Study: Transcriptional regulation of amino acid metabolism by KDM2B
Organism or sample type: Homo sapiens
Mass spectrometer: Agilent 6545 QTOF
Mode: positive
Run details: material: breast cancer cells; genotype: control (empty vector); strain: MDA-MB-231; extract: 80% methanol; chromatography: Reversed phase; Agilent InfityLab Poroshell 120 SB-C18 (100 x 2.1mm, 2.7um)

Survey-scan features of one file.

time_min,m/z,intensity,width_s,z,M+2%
10.91,879.036,1.6e5,6,-,-
10.92,200.164,3.0e5,6,-,-
10.92,185.153,2.4e5,6,-,-
10.93,489.313,2.1e5,5,2,-
10.94,478.106,1.2e6,5,1,9
10.94,297.089,7.3e5,5,1,-
10.94,501.184,2.8e5,5,-,-
10.94,864.487,2.2e5,4,2,-
10.94,911.244,1.8e5,4,1,-
10.94,540.078,1.6e5,4,-,-
10.95,335.105,1.3e6,5,1,5
10.95,160.043,1.3e6,5,-,-
10.95,510.045,2.9e5,5,1,34
10.95,472.120,2.7e5,6,1,-
10.97,380.164,8.7e5,5,1,-
10.97,340.222,4.6e5,4,2,-
10.97,352.132,3.6e5,5,1,-
10.97,528.180,2.2e5,5,1,-
10.97,211.132,1.7e5,72,-,-
10.97,372.240,1.6e5,8,-,-
10.98,219.047,1.5e6,6,1,5
10.98,264.105,1.1e6,6,1,5
10.98,823.435,3.3e5,4,1,12
10.98,425.137,2.9e5,4,-,-
10.98,404.264,2.0e5,39,-,-
10.98,251.073,1.6e5,6,-,-
11.00,183.149,2.9e5,6,1,-
11.04,235.169,1.9e5,128,-,-
11.05,117.091,1.2e6,59,-,-
11.05,231.159,1.7e5,5,-,-
11.06,663.860,1.2e6,5,2,-
11.06,884.473,9.8e5,5,3,-
11.06,663.609,8.9e5,4,2,-
11.06,220.154,3.6e5,6,-,-
11.07,233.117,2.9e5,6,-,-
11.08,227.127,4.2e5,6,-,-
11.08,185.153,3.3e5,11,-,-
11.08,167.143,2.3e5,4,-,-
11.10,202.180,6.2e5,5,-,-
11.11,425.137,2.6e5,5,1,-
11.13,243.158,3.4e5,5,-,-
11.13,229.143,2.9e5,8,-,-
11.13,127.112,2.1e5,16,-,-
11.13,246.169,2.1e5,12,-,-
11.13,730.078,2.0e5,6,3,-
11.14,274.201,5.9e5,5,1,-
11.15,508.265,1.6e5,13,1,-
11.17,292.175,1.8e5,8,-,-
11.18,185.164,1.6e5,32,-,-
11.19,255.169,9.1e5,5,1,-
11.19,204.123,8.7e5,5,1,-
11.20,113.060,7.7e5,5,-,-
11.20,830.675,1.9e5,8,-,-
11.21,179.106,1.3e6,4,1,-
11.21,196.133,5.0e5,6,-,-
11.23,220.154,1.1e6,5,1,-
11.23,203.127,3.9e5,6,-,-
11.23,217.143,3.3e5,5,-,-
11.23,224.164,2.0e5,5,-,-
11.23,416.265,1.9e5,9,1,-
11.23,766.852,1.6e5,6,-,-
11.24,231.158,7.2e5,6,-,-
11.24,260.185,6.0e5,5,-,-
11.26,463.206,2.9e5,14,-,-
11.26,276.217,1.9e5,4,-,-
11.26,183.101,1.8e5,12,-,-
11.27,295.096,2.4e5,5,-,-
11.28,137.096,2.3e5,16,-,-
11.28,153.091,1.6e5,13,-,-
11.30,699.883,8.2e5,4,2,-
11.32,299.232,2.8e5,13,-,-
11.32,365.254,2.5e5,5,-,-
11.32,337.222,1.7e5,5,-,-
11.33,856.936,1.8e5,7,-,-
11.33,798.827,1.6e5,5,-,-
11.34,304.211,2.8e5,8,1,-
11.34,799.030,1.6e5,5,-,-
11.34,665.421,1.6e5,4,1,-
11.35,183.149,6.0e5,6,1,-
11.35,276.180,4.5e5,6,1,-
11.35,255.159,1.9e5,7,-,-
11.35,744.770,1.8e5,8,-,-
11.37,1020.044,5.4e5,8,1,-
11.37,816.437,3.8e5,5,-,-
11.37,816.033,3.6e5,6,1,-
11.37,816.636,2.7e5,6,-,-
11.37,815.834,1.8e5,7,1,-
11.37,241.143,1.6e5,35,-,-
11.38,105.072,3.8e5,96,-,-
11.38,1019.789,3.8e5,7,2,-
11.38,816.235,3.5e5,6,-,-
11.38,1020.546,3.0e5,5,-,-
11.38,1019.543,1.9e5,7,-,-
11.39,290.196,2.0e5,85,-,-
11.39,819.148,1.9e5,8,-,-
11.39,910.051,1.6e5,7,-,-
11.40,235.144,4.5e5,4,-,-
11.40,169.122,4.1e5,37,-,-
11.41,243.206,8.6e5,5,1,-
11.41,779.518,2.6e5,4,-,-
11.41,857.567,2.6e5,12,-,-
11.41,714.642,2.5e5,8,-,-
11.41,390.248,2.1e5,25,-,-
11.41,952.630,1.7e5,10,-,-
11.41,857.669,1.5e5,8,-,-
11.43,857.370,2.9e5,3,-,-
11.43,779.701,2.8e5,6,-,-
11.43,714.808,2.1e5,4,-,-
11.43,819.349,1.6e5,8,-,-
11.44,87.081,1.2e6,8,-,-
11.44,206.211,8.2e5,5,-,-
11.44,183.135,7.9e5,4,1,-
11.44,705.138,6.6e5,6,-,-
11.44,845.966,6.3e5,11,-,-
11.44,705.305,5.2e5,6,-,-
11.44,101.096,4.8e5,108,-,-
11.44,846.265,4.3e5,4,-,-
11.44,351.212,3.8e5,4,2,-
11.44,959.877,3.4e5,4,-,-
11.44,959.477,3.2e5,4,1,-
11.44,959.674,3.2e5,4,-,-
11.44,960.077,2.4e5,4,-,-
11.44,857.471,2.4e5,11,-,-
11.44,705.472,1.9e5,12,-,-
11.44,362.751,1.8e5,6,-,-
11.44,207.137,1.8e5,6,-,-
11.45,119.107,4.4e5,4,-,-
11.45,769.423,4.2e5,8,-,-
11.45,939.738,2.8e5,10,3,-
11.45,779.882,2.7e5,6,-,-
11.45,939.961,2.6e5,7,-,-
11.45,237.148,2.0e5,9,-,-
11.45,288.195,2.0e5,5,-,-
11.45,769.605,1.7e5,8,-,-
11.46,163.111,4.3e5,6,1,-
11.46,769.513,3.5e5,5,-,-
11.46,939.848,3.3e5,9,-,-
11.46,857.268,2.7e5,6,-,-
11.46,268.201,2.7e5,4,-,-
11.46,714.893,2.1e5,6,-,-
11.46,940.184,2.0e5,6,-,-
11.47,214.089,1.5e6,6,1,-
11.47,910.520,3.4e5,4,2,-
11.47,259.147,3.2e5,4,-,-
11.47,728.415,2.5e5,4,-,-
11.47,728.816,2.3e5,4,-,-
11.47,231.116,2.1e5,5,-,-
11.47,460.291,1.7e5,8,1,-
11.47,910.015,1.6e5,4,-,-
11.48,910.265,3.4e5,4,2,-
11.48,728.617,2.6e5,5,-,-
11.48,939.628,2.0e5,11,-,-
11.48,651.050,1.7e5,5,-,-
11.48,650.896,1.6e5,6,-,-
11.48,228.215,1.5e5,6,-,-
11.50,769.240,6.3e5,6,-,-
11.50,569.981,5.0e5,4,3,-
11.51,645.372,8.5e5,5,2,-
11.51,857.369,1.6e5,4,-,-
11.52,383.181,3.0e5,6,1,-
11.52,369.079,2.1e5,6,1,-
11.52,779.790,1.6e5,6,-,-
11.53,428.238,2.4e5,7,1,-
11.53,400.207,1.9e5,7,1,-
11.54,155.106,1.1e6,7,1,-
11.54,165.091,3.2e5,7,-,-
11.54,288.216,2.1e5,3,-,-
11.57,846.066,2.8e5,7,-,-
11.57,842.443,2.3e5,7,-,-
11.58,842.645,2.1e5,5,-,-
11.58,1052.551,1.7e5,6,2,-
11.59,1052.802,1.7e5,7,2,-
11.61,231.159,3.4e5,6,-,-
11.61,276.217,1.9e5,5,-,-
11.61,288.195,1.9e5,6,-,-
11.62,183.149,7.1e5,6,1,-
11.62,163.133,2.0e5,8,-,-
11.62,153.127,1.6e5,11,-,-
11.68,419.315,1.3e6,187,1,-
11.68,504.319,1.5e5,7,-,-
11.70,355.201,1.7e5,4,1,-
11.71,217.143,4.7e5,5,-,-
11.71,788.196,4.4e5,4,2,-
11.71,203.127,3.7e5,5,-,-
11.71,787.949,3.3e5,4,2,-
11.71,220.154,1.8e5,6,-,-
11.72,97.102,2.7e5,33,-,-
11.72,248.185,1.9e5,6,-,-
11.73,408.258,1.8e5,8,1,-
11.74,134.104,6.2e5,86,-,-
11.74,177.091,2.9e5,5,-,-
11.75,197.164,5.7e5,6,1,-
11.75,211.096,3.1e5,6,-,-
11.77,163.133,1.7e5,6,-,-
11.79,691.379,4.1e5,4,3,-
11.79,599.548,2.9e5,4,1,-
11.79,1036.564,2.2e5,4,2,-
11.80,144.138,3.9e5,5,-,-
11.80,316.247,2.4e5,12,1,-
11.80,234.170,1.6e5,5,-,-
